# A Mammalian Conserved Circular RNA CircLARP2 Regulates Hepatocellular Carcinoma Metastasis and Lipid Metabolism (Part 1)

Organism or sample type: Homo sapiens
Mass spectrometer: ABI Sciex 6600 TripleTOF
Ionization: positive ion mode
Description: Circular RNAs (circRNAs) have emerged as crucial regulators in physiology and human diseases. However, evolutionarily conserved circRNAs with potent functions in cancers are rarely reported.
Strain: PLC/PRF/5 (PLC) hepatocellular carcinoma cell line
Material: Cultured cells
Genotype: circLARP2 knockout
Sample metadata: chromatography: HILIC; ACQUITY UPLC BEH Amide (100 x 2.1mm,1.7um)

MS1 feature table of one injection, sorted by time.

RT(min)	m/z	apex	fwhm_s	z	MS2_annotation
6.72	429.155	2.4e4	5	1
6.73	425.110	4.5e4	8	1	C13H27KN2O9P+
6.75	409.134	5.7e4	4	1
6.75	425.106	5.2e4	6	1	C13H27KN2O9P+
6.82	666.130	4.0e4	5	1
6.87	219.097	7.6e4	5	1	Gamma-Glutamylalanine, C8H14N2O5 [M+H]+
6.87	144.065	2.1e4	5	1
6.90	162.075	2.6e4	7	1
6.93	227.113	2.4e4	10	1
7.02	568.183	1.6e5	5	1
7.02	584.157	3.8e4	5	1
7.04	249.107	5.4e4	6	1	C9H17N2O6+
7.10	205.082	7.6e4	7	1	Glutamylglycine, C7H12N2O5 [M+H]+
7.12	245.113	2.2e5	4	1
7.14	584.155	1.9e4	5	1
7.20	267.023	2.0e4	9	1
7.22	231.097	5.2e4	7	-
7.27	428.035	3.8e4	6	1
7.27	345.105	2.9e4	5	1
7.27	564.046	2.6e4	5	-
7.28	664.116	9.7e5	5	1
7.28	332.562	1.5e5	6	2
7.28	123.055	8.2e4	6	1
7.29	542.068	2.7e5	5	1
7.29	524.057	1.7e5	5	1
7.32	262.102	3.3e4	6	1	C9H16N3O6+
7.34	608.088	2.9e5	5	1
7.34	335.072	2.7e5	4	1	C9H20O11P+
7.35	204.087	4.4e5	5	1	C8H14NO5+
7.35	138.054	3.2e5	4	1	C7H8NO2+
7.35	168.065	1.1e5	4	1	C8H10NO3+
7.35	405.008	4.8e4	4	-
7.35	630.069	2.9e4	6	1
7.35	371.144	2.9e4	3	-
7.36	186.075	3.8e5	5	1
7.36	407.167	3.4e5	5	1
7.36	144.065	1.3e5	4	1
7.36	126.054	4.2e4	5	-	C6H8NO2+
7.36	96.044	2.6e4	5	1
7.37	426.990	5.1e4	6	1	C9H14N2NaO12P2+
7.41	489.114	5.7e4	4	1	Citicoline, C14H26N4O11P2 [M+H]+
7.42	490.223	4.5e4	4	1
7.42	343.232	2.1e4	8	1
7.45	156.076	1.5e5	9	-
7.48	110.070	8.2e4	9	-	C5H8N3+
7.50	324.058	7.2e4	4	-
7.50	346.040	3.0e4	3	-
7.50	615.154	2.2e4	6	1
7.52	112.050	2.1e4	4	-
7.52	729.398	2.0e4	4	3
7.53	348.070	3.2e5	12	1
7.54	307.058	2.2e4	6	1	C10H15N2O7S+
7.55	247.093	4.6e4	6	1
7.56	212.042	1.9e6	6	1
7.56	405.009	1.9e5	5	1
7.56	132.076	1.5e5	7	1
7.56	422.033	3.0e4	6	-
7.56	584.086	2.8e4	5	1	Uridine diphosphate glucose, C15H24N2O17P2 [M+NH4]+
7.56	426.989	2.7e4	7	1
7.56	195.016	2.4e4	5	-	C4H8N2O5P+
7.56	90.055	2.0e4	6	-
7.58	423.078	6.7e5	5	1	C8H21N6O10P2+
7.58	114.065	8.2e4	5	1
7.58	194.031	6.3e4	5	-
7.58	616.040	2.4e4	5	1
7.60	216.013	3.1e4	9	1
7.61	277.139	7.9e4	8	1
7.61	445.059	2.0e4	8	1
7.62	180.087	2.5e4	7	1
7.65	234.087	1.4e5	5	1
7.65	123.055	4.2e4	6	1
7.72	444.030	2.4e4	4	-
7.73	284.052	2.5e4	10	1
7.76	156.076	1.0e5	19	-
7.79	110.070	6.3e4	20	-	C5H8N3+
7.79	203.150	4.0e4	26	1
7.81	259.093	2.4e4	4	-
7.85	277.103	2.1e5	4	1
7.85	428.036	7.5e4	15	1
7.86	245.076	9.3e4	3	1
7.86	263.086	4.5e4	3	-
7.88	292.982	2.3e5	5	1
7.88	484.116	1.7e5	5	1
7.88	310.008	1.1e5	5	1
7.88	176.994	9.2e4	5	1
7.88	314.963	3.9e4	6	1
7.88	584.957	3.5e4	4	1
7.88	730.235	2.1e4	8	1
7.89	334.124	1.2e5	4	1
7.94	422.033	2.1e4	10	1
7.96	247.093	2.1e4	13	1
8.04	405.009	9.5e4	10	1
8.04	72.080	3.4e4	11	-
8.05	170.057	1.4e5	10	1
8.05	389.130	3.8e4	9	1
8.05	180.087	2.4e4	4	1
8.06	246.181	1.3e5	8	1	C11H24N3O3+
8.06	322.076	3.3e4	3	-
8.06	508.001	3.0e4	7	1
8.06	352.116	2.1e4	10	-	C12H22N3O7S+
8.08	175.118	4.7e4	15	1
8.08	375.222	2.7e4	4	1
8.08	404.023	2.0e4	9	-
8.09	427.094	6.1e4	7	-
8.09	223.073	2.1e4	25	1
8.11	337.899	2.9e4	4	-
8.11	357.247	2.9e4	9	1
8.12	392.129	2.4e4	3	1
8.14	242.643	6.2e5	4	2
8.14	484.274	1.8e5	5	1
8.14	484.975	4.1e4	5	1
8.16	369.249	1.2e5	9	1
8.19	613.158	1.2e5	4	1
8.19	307.081	7.9e4	3	2
8.19	262.048	4.0e4	7	-
8.19	614.154	2.9e4	4	1
8.23	186.077	5.7e4	24	-
8.24	86.096	3.9e4	24	1	C5H12N+
8.26	98.983	3.1e4	18	-
8.28	184.073	7.3e6	23	1	C5H15NO4P+
8.30	367.139	3.3e6	15	1	C10H29N2O8P2+
8.31	183.507	3.3e4	19	-
8.31	551.205	2.0e4	11	1
8.32	124.999	7.2e4	24	-
8.33	550.202	1.0e5	10	-
8.36	104.106	8.1e4	13	-
8.36	287.173	4.2e4	11	1
8.37	206.054	6.2e4	26	1	C5H14NNaO4P+
8.37	389.121	4.3e4	17	1
8.49	427.108	2.8e4	6	-
8.56	427.102	3.2e4	30	1
8.68	952.527	4.3e4	4	-
8.68	714.651	3.0e4	4	-
8.68	779.433	2.4e4	5	-
8.69	779.610	3.7e4	4	-
8.69	857.470	3.6e4	5	-
8.69	952.631	3.6e4	6	-
8.69	857.571	3.5e4	5	-
8.69	779.705	3.0e4	5	-
8.69	1071.593	2.9e4	6	-
8.69	779.520	2.9e4	5	-
8.69	1071.461	2.8e4	4	-
8.69	952.411	2.8e4	4	3
8.69	1071.707	2.6e4	4	-
8.69	714.728	2.6e4	4	-
8.69	857.272	2.3e4	6	2
8.69	952.855	2.3e4	5	-
8.69	779.427	2.3e4	7	-
8.69	1071.334	2.2e4	5	2
8.69	714.809	2.0e4	6	-
8.69	714.566	2.0e4	4	2
8.70	779.791	2.8e4	4	-
8.70	857.371	2.2e4	6	-
8.75	262.050	7.9e4	42	-
8.81	156.076	2.2e4	17	-
8.84	399.143	9.7e4	57	-	S-adenosyl-L-methionine, C15H22N6O5S [M+H]+
9.08	358.184	5.6e4	73	-
9.37	156.076	3.2e4	60	1
9.37	110.070	2.1e4	66	-
9.37	175.118	7.4e4	60	-
